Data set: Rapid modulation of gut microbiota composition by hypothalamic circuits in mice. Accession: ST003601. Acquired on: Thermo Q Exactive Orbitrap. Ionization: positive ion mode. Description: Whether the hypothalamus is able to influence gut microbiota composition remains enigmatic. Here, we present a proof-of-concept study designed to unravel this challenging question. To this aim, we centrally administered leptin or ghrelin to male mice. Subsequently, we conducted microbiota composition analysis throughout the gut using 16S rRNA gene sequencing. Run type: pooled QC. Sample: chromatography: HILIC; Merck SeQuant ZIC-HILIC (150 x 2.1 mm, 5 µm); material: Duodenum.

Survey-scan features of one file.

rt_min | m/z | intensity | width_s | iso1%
30.46 | 82.0526 | 8.9e4 | 29 | -
30.46 | 114.0703 | 6.3e4 | 65 | -
30.46 | 114.0621 | 5.6e4 | 46 | -
30.46 | 214.2528 | 3.1e4 | 81 | -
30.46 | 189.1021 | 2.4e4 | 55 | -
30.46 | 126.1277 | 2.3e4 | 145 | -
30.52 | 146.9803 | 8.5e5 | 598 | -
30.52 | 74.0965 | 8.2e5 | 71 | -
30.52 | 130.1590 | 7.4e5 | 13 | -
30.52 | 108.0682 | 6.4e5 | 32 | -
30.52 | 60.0810 | 3.3e5 | 23 | -
30.52 | 83.0806 | 1.7e5 | 26 | -
30.52 | 123.0995 | 3.6e4 | 39 | -
30.57 | 82.0481 | 7.7e5 | 49 | -
30.57 | 308.2943 | 2.8e4 | 88 | -
30.57 | 372.2892 | 2.4e4 | 49 | -
30.57 | 104.0369 | 2.1e4 | 130 | -
30.57 | 109.0760 | 2.0e4 | 81 | -
30.62 | 76.0393 | 4.7e5 | 16 | -
30.62 | 137.0512 | 2.8e4 | 39 | -
30.68 | 121.0589 | 2.7e4 | 55 | -
30.68 | 200.1645 | 2.4e4 | 101 | -
30.68 | 179.1178 | 2.3e4 | 201 | -
30.68 | 146.1369 | 2.1e4 | 65 | -
30.68 | 185.1033 | 1.9e4 | 68 | -
30.73 | 94.0525 | 4.3e5 | 20 | -
30.73 | 110.0599 | 3.9e4 | 62 | -
30.73 | 154.0609 | 2.2e4 | 68 | -
30.73 | 68.0451 | 2.1e4 | 84 | -
30.73 | 81.0508 | 2.0e4 | 20 | -
30.79 | 130.1590 | 9.0e5 | 42 | -
30.79 | 146.9803 | 8.9e5 | 16 | -
30.79 | 74.0965 | 7.6e5 | 16 | -
30.79 | 108.0682 | 6.1e5 | 16 | -
30.79 | 79.9898 | 4.4e5 | 36 | -
30.79 | 123.0552 | 4.1e5 | 29 | -
30.79 | 66.0340 | 1.8e5 | 71 | -
30.79 | 83.0518 | 5.0e4 | 84 | -
30.79 | 215.1254 | 2.4e4 | 127 | -
30.79 | 257.0992 | 2.2e4 | 20 | -
30.79 | 338.0497 | 2.2e4 | 117 | -
30.79 | 146.0964 | 2.1e4 | 29 | -
30.79 | 162.0582 | 2.0e4 | 91 | -
30.84 | 224.1855 | 2.5e4 | 206 | -
30.84 | 217.1545 | 2.4e4 | 36 | -
30.84 | 283.1033 | 2.0e4 | 36 | -
30.95 | 84.0574 | 4.9e5 | 19 | -
30.95 | 182.1387 | 3.1e4 | 271 | -
30.95 | 172.1331 | 3.0e4 | 120 | -
30.95 | 85.0396 | 2.3e4 | 42 | -
30.95 | 254.1596 | 2.1e4 | 75 | -
31.00 | 82.0527 | 7.1e4 | 26 | -
31.06 | 83.0398 | 1.7e5 | 55 | -
31.11 | 74.0965 | 8.2e5 | 39 | -
31.11 | 94.0526 | 4.2e5 | 16 | -
31.11 | 60.0811 | 2.9e5 | 19 | -
31.11 | 62.0603 | 2.6e5 | 16 | -
31.11 | 96.0574 | 6.4e4 | 45 | -
31.11 | 123.0994 | 3.5e4 | 39 | -
31.11 | 172.0968 | 2.0e4 | 29 | -
31.11 | 184.1331 | 2.0e4 | 29 | -
31.22 | 221.0256 | 2.3e4 | 100 | -
31.27 | 104.0706 | 6.1e5 | 65 | -
31.27 | 94.0525 | 4.4e5 | 23 | -
31.27 | 81.0423 | 1.2e5 | 71 | -
31.27 | 82.0526 | 7.9e4 | 13 | -
31.27 | 159.0764 | 2.0e4 | 32 | -
31.27 | 336.3103 | 1.9e4 | 94 | -
31.33 | 72.0809 | 4.8e5 | 191 | -
31.33 | 60.0811 | 3.4e5 | 23 | -
31.33 | 61.0399 | 2.2e5 | 75 | -
31.33 | 83.0810 | 1.5e5 | 26 | -
31.33 | 114.0705 | 6.6e4 | 84 | -
31.33 | 388.3051 | 2.7e4 | 107 | -
31.33 | 121.0397 | 2.5e4 | 42 | -
31.33 | 182.0092 | 2.4e4 | 91 | -
31.33 | 167.0927 | 2.1e4 | 13 | -
31.33 | 79.0430 | 2.1e4 | 39 | -
31.33 | 228.1284 | 2.0e4 | 32 | -
31.49 | 84.0574 | 5.5e5 | 52 | -
31.49 | 123.0552 | 3.9e5 | 26 | -
31.49 | 62.0603 | 2.5e5 | 23 | -
31.49 | 83.0397 | 1.4e5 | 13 | -
31.49 | 372.2893 | 2.5e4 | 110 | -
31.49 | 224.1392 | 2.2e4 | 32 | -
31.49 | 148.1120 | 2.1e4 | 33 | -
31.49 | 183.0917 | 2.0e4 | 36 | -
31.54 | 82.0481 | 7.5e5 | 26 | -
31.54 | 102.0913 | 5.6e5 | 65 | -
31.54 | 79.9898 | 4.1e5 | 26 | -
31.54 | 96.0637 | 4.0e5 | 16 | -
31.54 | 123.0996 | 4.0e4 | 32 | -
31.54 | 326.3049 | 2.3e4 | 104 | -
31.54 | 136.0215 | 2.2e4 | 71 | -
31.54 | 222.1345 | 2.2e4 | 58 | -
31.54 | 192.0766 | 2.0e4 | 45 | -
31.54 | 168.1131 | 2.0e4 | 65 | -
31.54 | 146.0964 | 1.9e4 | 42 | -
31.54 | 768.5511 | 1.9e4 | 55 | -
31.60 | 83.0402 | 1.8e5 | 58 | -
31.60 | 292.2267 | 2.0e4 | 123 | -
31.60 | 230.9148 | 2.0e4 | 42 | -
31.65 | 327.2012 | 2.8e4 | 214 | -
31.65 | 638.5705 | 2.5e4 | 52 | -
31.65 | 744.5513 | 2.1e4 | 101 | -
31.65 | 124.0392 | 1.9e4 | 29 | -
31.71 | 79.9898 | 4.3e5 | 19 | -
31.71 | 115.0695 | 3.7e5 | 36 | -
31.71 | 123.0553 | 3.6e5 | 29 | -
31.71 | 60.0811 | 3.3e5 | 20 | -
31.71 | 62.0603 | 2.4e5 | 16 | -
31.76 | 83.0800 | 1.4e5 | 29 | -
31.76 | 84.0443 | 1.1e5 | 130 | -
31.76 | 95.0641 | 4.8e4 | 26 | -
31.76 | 180.0878 | 2.9e4 | 52 | -
31.76 | 154.0610 | 2.7e4 | 71 | -
31.76 | 154.1226 | 2.0e4 | 49 | -
31.81 | 83.0707 | 2.2e4 | 19 | -
31.98 | 105.0425 | 9.5e5 | 16 | -
31.98 | 114.0628 | 4.5e4 | 23 | -
31.98 | 137.0509 | 2.6e4 | 13 | -
32.08 | 62.0603 | 2.1e5 | 16 | -
32.08 | 123.0995 | 3.9e4 | 26 | -
32.08 | 144.9880 | 2.1e4 | 87 | -
32.14 | 192.0766 | 2.3e4 | 26 | -
32.14 | 133.0317 | 2.1e4 | 36 | -
32.19 | 104.0706 | 6.2e5 | 45 | -
32.19 | 84.0574 | 4.6e5 | 19 | -
32.19 | 196.0968 | 2.1e4 | 72 | -
32.25 | 123.0552 | 3.9e5 | 45 | -
32.25 | 98.0600 | 3.1e5 | 165 | -
32.25 | 137.0511 | 2.4e4 | 19 | -
32.25 | 189.1022 | 2.2e4 | 19 | -
32.25 | 140.1070 | 2.1e4 | 68 | -
32.25 | 194.0481 | 2.1e4 | 26 | -
32.41 | 61.0399 | 2.1e5 | 49 | -
32.41 | 114.0707 | 5.8e4 | 36 | -
32.41 | 81.0259 | 3.7e4 | 20 | -
32.41 | 132.1070 | 2.9e4 | 49 | -
32.41 | 137.0511 | 2.7e4 | 23 | -
32.46 | 104.0706 | 5.9e5 | 29 | -
32.46 | 94.0526 | 4.4e5 | 75 | -
32.46 | 79.9898 | 4.3e5 | 45 | -
32.46 | 96.0637 | 4.1e5 | 32 | -
32.46 | 60.0811 | 3.1e5 | 42 | -
32.46 | 98.0600 | 2.9e5 | 16 | -
32.46 | 82.0527 | 8.1e4 | 68 | -
32.46 | 283.2822 | 2.4e4 | 52 | -
32.46 | 194.0923 | 2.1e4 | 49 | -
32.46 | 187.0866 | 1.9e4 | 127 | -
32.52 | 82.0481 | 7.1e5 | 52 | -
32.52 | 81.0645 | 5.1e4 | 45 | -
32.52 | 94.0651 | 2.1e4 | 130 | -
32.57 | 62.0603 | 2.1e5 | 19 | -
32.79 | 60.0811 | 3.1e5 | 16 | -
32.79 | 83.0813 | 1.2e5 | 23 | -
32.79 | 82.0527 | 6.7e4 | 20 | -
32.90 | 104.0706 | 5.3e5 | 13 | -
